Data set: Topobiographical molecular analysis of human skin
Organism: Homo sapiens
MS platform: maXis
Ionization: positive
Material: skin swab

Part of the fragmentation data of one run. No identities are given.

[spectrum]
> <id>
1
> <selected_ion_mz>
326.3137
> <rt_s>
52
#ProductMz	I
95.086	6.4
103.076	5.6
105.036	5.3
109.101	8.1
111.118	5.6
123.118	5.3
131.105	5.9
153.131	5.1
156.185	5.9
173.001	5.1
179.992	8.9
187.171	5.9
207.109	7.6
215.196	6.1
229.218	6.1
238.932	5.1
245.965	7.1
247.236	5.1
248.224	4.8
249.261	5.1
267.265	16.5
268.269	8.6
285.278	100.0
285.322	5.1
286.281	29.0
286.906	5.9
303.286	17.1
304.847	6.1

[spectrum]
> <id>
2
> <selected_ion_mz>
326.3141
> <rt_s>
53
#ProductMz	I
97.102	3.5
107.966	3.4
109.101	3.7
125.098	4.1
125.135	3.2
133.085	3.9
153.121	3.5
153.163	3.4
163.145	3.4
167.182	5.1
194.195	3.5
195.177	3.5
243.226	3.4
249.258	2.8
265.257	3.4
267.269	12.8
268.270	9.0
285.277	100.0
286.281	20.9
287.284	4.4
288.286	5.5
291.202	4.1
303.287	16.8
304.296	5.9
311.247	4.3
323.938	4.1

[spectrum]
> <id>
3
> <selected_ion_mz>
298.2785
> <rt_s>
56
#ProductMz	I
95.083	10.5
107.079	7.3
170.201	8.7
173.016	9.4
182.169	7.3
186.912	7.7
215.198	6.6
216.817	8.0
219.210	6.6
239.238	15.0
243.198	6.6
257.246	100.0
258.244	19.2
259.253	8.7
275.254	26.9
276.257	5.2
281.049	7.7
282.110	7.0

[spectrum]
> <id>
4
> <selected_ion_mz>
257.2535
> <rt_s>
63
#ProductMz	I
95.087	37.3
97.098	35.3
103.074	100.0
107.084	43.1
109.101	37.3
111.115	29.4
113.126	41.2
117.091	45.1
121.098	41.2
125.100	60.8
129.089	51.0
131.104	49.0
135.115	51.0
139.119	37.3
145.121	60.8
153.127	45.1
157.113	37.3
159.137	37.3
166.936	41.2
173.152	84.3
187.165	43.1
195.122	41.2
195.910	37.3
201.184	43.1
202.197	45.1
219.202	60.8
233.050	37.3
239.141	51.0

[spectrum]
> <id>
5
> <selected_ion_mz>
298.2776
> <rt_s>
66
#ProductMz	I
93.066	7.2
95.085	6.2
97.103	6.2
121.033	8.2
123.117	5.5
125.127	7.6
127.145	6.5
131.110	8.2
132.983	6.5
137.133	6.9
165.132	7.2
171.178	8.9
173.156	7.2
197.931	7.9
209.194	8.6
212.030	9.6
215.201	12.7
239.236	9.3
257.247	100.0
258.250	13.7
275.256	22.3

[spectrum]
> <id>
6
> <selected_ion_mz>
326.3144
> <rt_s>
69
#ProductMz	I
103.083	6.5
121.097	7.1
139.105	6.8
149.135	6.5
152.153	7.1
173.152	5.5
187.169	9.1
201.184	5.8
209.042	7.1
214.997	8.8
215.201	12.0
224.206	6.2
225.846	7.1
249.263	6.2
263.242	6.2
265.248	10.7
267.265	17.2
268.270	12.0
285.278	100.0
286.280	25.3
287.290	9.4
303.286	12.0
304.719	6.5

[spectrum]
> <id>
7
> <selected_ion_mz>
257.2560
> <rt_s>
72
#ProductMz	I
95.084	75.0
97.108	44.2
103.075	75.0
104.076	40.4
107.083	42.3
111.083	48.1
117.090	75.0
121.100	46.1
125.095	69.2
131.104	76.9
135.115	63.5
139.147	42.3
145.122	40.4
149.131	46.1
151.152	42.3
173.150	48.1
181.160	100.0
187.174	51.9
193.195	46.1
205.179	53.9
209.957	38.5
215.919	38.5
219.209	92.3
220.214	38.5
233.004	50.0
237.214	42.3
241.208	38.5
254.069	42.3

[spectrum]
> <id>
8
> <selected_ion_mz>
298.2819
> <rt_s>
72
#ProductMz	I
96.086	9.8
111.112	12.3
125.098	8.9
152.148	8.1
239.236	17.0
245.228	5.5
257.245	100.0
258.248	34.5
264.162	11.1
275.259	11.9
276.264	6.8
280.869	8.5

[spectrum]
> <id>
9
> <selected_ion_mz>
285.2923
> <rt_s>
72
#ProductMz	I
89.063	39.7
91.054	44.8
95.084	36.2
103.076	77.6
111.080	36.2
111.118	36.2
115.106	34.5
117.087	37.9
121.100	69.0
125.095	34.5
127.147	43.1
136.124	39.7
139.111	55.2
150.134	58.6
151.982	34.5
163.146	36.2
167.141	69.0
173.153	56.9
181.161	36.2
187.165	100.0
191.941	41.4
195.171	37.9
201.184	67.3
209.191	37.9
216.204	36.2
223.210	44.8
244.934	36.2
283.119	39.7

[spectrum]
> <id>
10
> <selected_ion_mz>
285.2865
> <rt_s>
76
#ProductMz	I
103.075	100.0
107.089	26.1
109.103	43.2
113.128	21.6
117.089	20.7
121.100	27.9
129.093	20.7
131.104	27.9
135.116	52.3
139.109	55.9
145.120	48.7
146.127	22.5
153.127	27.9
163.146	61.2
167.150	35.1
173.148	25.2
177.154	20.7
182.164	21.6
187.163	27.0
191.165	20.7
195.175	24.3
201.185	53.2
209.191	36.0
223.206	28.8
224.203	22.5
247.243	32.4
265.251	42.4
268.263	31.5

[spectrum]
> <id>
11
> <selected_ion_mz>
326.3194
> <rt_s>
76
#ProductMz	I
95.087	5.7
97.100	10.4
100.119	5.0
109.101	9.7
111.117	5.7
121.102	5.2
123.116	11.2
125.130	5.2
139.119	5.5
149.135	5.2
159.140	5.2
163.150	4.7
171.172	5.5
177.104	5.5
187.168	6.0
201.185	5.2
219.194	4.7
229.208	11.4
242.030	5.7
249.257	4.7
250.255	5.7
267.270	15.4
268.268	8.2
285.278	100.0
286.281	34.6
287.281	11.4
303.290	22.6
305.288	5.2

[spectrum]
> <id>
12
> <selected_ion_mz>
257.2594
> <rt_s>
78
#ProductMz	I
95.087	31.3
98.102	34.3
103.074	100.0
104.078	37.3
107.085	56.7
117.091	56.7
124.117	38.8
125.096	83.6
131.107	98.5
134.962	32.8
135.118	32.8
139.110	56.7
139.147	34.3
143.110	37.3
145.120	49.3
146.067	32.8
149.125	71.6
159.138	65.7
167.146	35.8
173.150	55.2
191.158	32.8
211.200	32.8
213.916	46.3
219.209	49.3
231.937	47.8
234.216	37.3
237.223	61.2
239.147	32.8

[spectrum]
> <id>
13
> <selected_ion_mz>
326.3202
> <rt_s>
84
#ProductMz	I
93.066	5.6
95.052	4.2
95.087	4.2
103.074	8.0
109.101	12.3
111.107	5.0
111.119	8.7
123.118	4.8
124.989	4.4
125.091	3.8
133.085	4.0
135.115	8.1
139.114	4.6
149.135	4.2
169.100	4.0
179.179	4.6
181.162	4.0
193.191	4.2
201.180	4.2
249.258	14.5
267.266	15.1
283.256	5.0
285.279	100.0
286.280	24.9
287.280	7.2
303.285	14.3
304.309	7.2
305.924	4.4

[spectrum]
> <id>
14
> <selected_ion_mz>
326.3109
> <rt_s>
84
#ProductMz	I
95.089	2.3
97.101	2.2
98.108	2.8
103.079	2.4
109.098	2.7
110.104	2.4
111.078	2.3
111.116	2.3
125.095	3.0
133.091	3.3
144.108	3.0
167.142	2.2
168.189	2.4
174.158	2.4
179.173	3.0
202.185	2.3
207.020	2.4
215.197	2.9
249.254	4.9
263.981	2.6
267.266	9.6
268.276	5.7
285.277	100.0
286.281	19.3
287.293	2.2
300.079	2.6
303.286	19.0
304.296	5.4

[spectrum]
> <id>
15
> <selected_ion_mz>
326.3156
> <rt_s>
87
#ProductMz	I
97.102	10.2
98.104	7.5
101.058	6.6
103.071	6.0
109.101	6.6
123.116	6.6
131.108	6.0
180.178	6.9
187.165	7.8
192.164	5.7
197.221	6.9
201.182	10.8
209.186	6.0
261.236	6.6
265.258	5.1
267.270	25.4
285.277	100.0
286.280	34.1
303.293	29.3
304.293	10.2

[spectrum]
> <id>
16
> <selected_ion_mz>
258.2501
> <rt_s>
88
#ProductMz	I
91.054	18.8
104.076	20.5
107.083	17.0
115.071	19.6
117.092	18.8
129.125	23.2
173.151	18.8
177.163	21.4
197.020	17.9
201.183	20.5
215.200	17.0
229.214	17.9
232.913	20.5
239.242	18.8
241.177	17.9
256.231	19.6
258.249	100.0

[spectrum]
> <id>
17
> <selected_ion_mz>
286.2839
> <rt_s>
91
#ProductMz	I
93.070	40.3
95.083	40.3
96.996	35.1
101.062	50.9
102.070	40.3
103.076	47.4
107.085	45.6
109.103	36.8
111.078	40.3
123.122	42.1
125.095	68.4
132.113	50.9
139.112	35.1
153.123	38.6
159.138	36.8
161.140	47.4
181.151	63.2
187.159	38.6
195.049	35.1
201.187	61.4
217.188	36.8
219.202	70.2
243.224	36.8
247.242	66.6
250.189	42.1
253.936	42.1
266.257	40.3
286.283	100.0

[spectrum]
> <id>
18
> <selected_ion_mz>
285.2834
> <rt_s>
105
#ProductMz	I
97.061	33.3
101.058	37.9
103.075	89.4
107.084	39.4
109.102	62.1
111.114	63.6
116.076	34.8
117.089	92.4
125.096	53.0
131.107	84.8
135.119	71.2
139.108	60.6
149.132	78.8
153.125	83.3
159.141	45.5
163.145	100.0
177.165	63.6
187.140	37.9
187.168	69.7
192.186	34.8
201.185	43.9
209.191	42.4
213.919	43.9
215.202	84.8
234.201	39.4
243.233	83.3
265.252	51.5
266.262	43.9

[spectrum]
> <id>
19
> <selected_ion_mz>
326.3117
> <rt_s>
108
#ProductMz	I
95.089	8.0
99.079	5.8
121.103	5.8
125.100	7.1
129.089	7.1
139.121	6.2
157.018	6.5
185.084	5.8
191.176	7.4
223.199	6.2
230.951	7.4
243.229	6.2
249.259	13.2
267.271	21.5
285.278	100.0
286.281	12.9
287.284	4.0
303.288	4.0

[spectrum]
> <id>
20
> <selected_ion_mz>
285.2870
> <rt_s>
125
#ProductMz	I
95.087	32.0
103.074	48.6
115.077	46.6
117.092	100.0
121.100	23.3
125.095	66.0
131.105	22.3
135.116	41.8
139.110	40.8
141.157	21.4
145.124	32.0
149.131	73.8
163.150	34.9
164.155	23.3
171.099	23.3
173.152	54.4
177.167	56.3
187.171	27.2
192.192	23.3
201.186	36.9
215.199	82.5
217.033	21.4
223.202	22.3
225.225	21.4
237.061	24.3
247.237	41.8
253.091	23.3
265.251	34.0

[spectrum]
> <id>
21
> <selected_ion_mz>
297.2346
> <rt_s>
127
#ProductMz	I
95.084	6.5
101.070	6.9
109.103	13.4
117.092	15.0
121.083	7.2
131.105	12.7
136.124	6.5
149.116	51.3
150.121	8.2
153.126	6.5
153.163	7.2
167.146	6.9
187.171	6.2
201.185	7.2
219.209	7.8
221.219	4.2
231.141	6.2
237.051	6.5
237.221	10.5
239.011	6.2
239.237	13.4
240.246	5.2
242.210	6.5
257.120	8.2
257.247	100.0
258.248	17.0
275.257	28.8

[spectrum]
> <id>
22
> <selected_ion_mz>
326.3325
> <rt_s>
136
#ProductMz	I
95.081	7.2
102.062	7.2
103.079	11.0
109.102	8.0
117.091	8.0
125.093	8.0
137.135	8.4
151.152	8.4
173.160	7.2
201.192	7.6
213.187	7.6
257.127	8.7
263.894	7.2
267.268	24.3
268.273	17.1
270.867	9.5
285.279	100.0
286.280	10.3
287.288	5.3
303.289	31.6
304.299	6.5

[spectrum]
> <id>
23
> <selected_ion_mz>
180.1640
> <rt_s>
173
#ProductMz	I
98.978	3.9
100.993	4.2
101.044	5.1
101.094	10.8
107.070	53.2
108.074	8.8
110.049	7.2
111.013	3.9
113.032	4.1
119.053	12.0
125.033	9.5
126.043	20.8
127.040	3.9
128.059	23.0
131.035	7.2
132.062	4.4
141.070	3.9
141.961	4.4
145.018	10.1
149.044	4.1
153.065	9.2
154.074	36.7
156.090	4.4
160.090	4.9
163.028	8.0
163.132	100.0
164.135	9.7
175.063	6.9

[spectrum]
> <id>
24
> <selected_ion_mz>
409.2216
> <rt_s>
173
#ProductMz	I
108.995	4.5
111.012	10.2
113.024	13.0
115.078	4.5
129.024	5.8
131.036	23.8
147.032	8.0
149.045	13.4
167.056	6.9
175.063	8.0
190.067	5.2
193.074	6.0
219.088	13.0
237.104	6.5
247.084	100.0
248.090	11.4
249.088	4.8
255.265	4.8
259.062	5.8
265.095	35.6
266.096	4.8
279.099	4.5
340.013	4.3
358.293	4.5
363.207	14.5
364.218	7.3
365.216	6.3
378.156	4.5

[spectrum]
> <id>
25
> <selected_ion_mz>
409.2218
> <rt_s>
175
#ProductMz	I
111.012	4.6
113.030	8.0
127.007	3.1
129.021	8.2
131.037	6.1
132.043	2.4
147.029	6.8
149.047	4.9
150.047	3.6
165.043	3.2
167.060	2.9
175.063	7.7
185.114	3.8
193.080	6.0
199.066	3.8
219.083	5.6
237.100	6.0
238.106	4.8
247.084	100.0
248.088	13.8
259.078	3.6
265.098	31.4
266.102	2.7
267.095	3.6
331.040	3.8
363.205	7.7
364.205	3.6
389.859	4.9

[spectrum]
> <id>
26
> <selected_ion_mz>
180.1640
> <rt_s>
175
#ProductMz	I
89.061	5.3
100.990	5.6
101.096	12.4
107.070	100.0
108.073	9.6
108.996	4.6
110.048	12.9
111.012	5.1
117.141	6.9
119.057	15.0
125.035	5.3
126.042	11.4
128.059	11.9
129.021	5.6
138.080	5.6
141.066	6.1
145.017	11.2
145.121	4.6
147.031	5.3
153.064	5.8
154.073	50.8
157.052	8.4
163.025	15.5
163.133	67.2
164.135	18.3
175.064	9.9

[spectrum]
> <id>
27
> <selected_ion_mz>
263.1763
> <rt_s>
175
#ProductMz	I
101.948	5.0
115.950	8.2
123.120	6.5
128.994	5.9
129.019	5.9
130.943	5.6
145.014	7.6
154.076	10.6
157.051	6.7
167.023	5.6
178.985	7.9
181.040	7.6
182.105	100.0
183.110	8.8
184.101	5.6
201.083	5.6
202.081	5.9
209.784	6.2
212.937	7.6
217.055	12.9
219.090	10.9
221.097	5.9
232.030	10.0
233.065	5.9
235.066	7.3
237.103	9.1
247.086	5.3
248.099	8.2

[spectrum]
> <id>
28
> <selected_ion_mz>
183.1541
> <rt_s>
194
#ProductMz	I
97.996	8.2
114.954	7.4
126.979	10.3
139.978	6.7
141.955	11.0
145.104	7.1
156.138	100.0
157.140	8.2
181.095	8.2

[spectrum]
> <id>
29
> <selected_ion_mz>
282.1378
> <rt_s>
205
#ProductMz	I
103.079	7.1
109.096	6.5
115.076	8.1
121.103	6.5
139.119	8.1
151.982	6.5
173.000	7.1
191.019	6.5
203.105	6.1
210.900	6.1
223.094	100.0
224.094	17.7
241.096	4.5
241.940	6.1
251.127	7.1

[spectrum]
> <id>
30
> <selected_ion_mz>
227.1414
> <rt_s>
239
#ProductMz	I
117.091	38.8
118.940	46.9
122.963	46.9
133.098	42.8
143.958	40.8
145.928	89.8
162.009	57.1
163.939	100.0
181.952	57.1
185.986	42.8
186.956	59.2
187.957	32.7
190.932	40.8
204.010	44.9
211.203	40.8
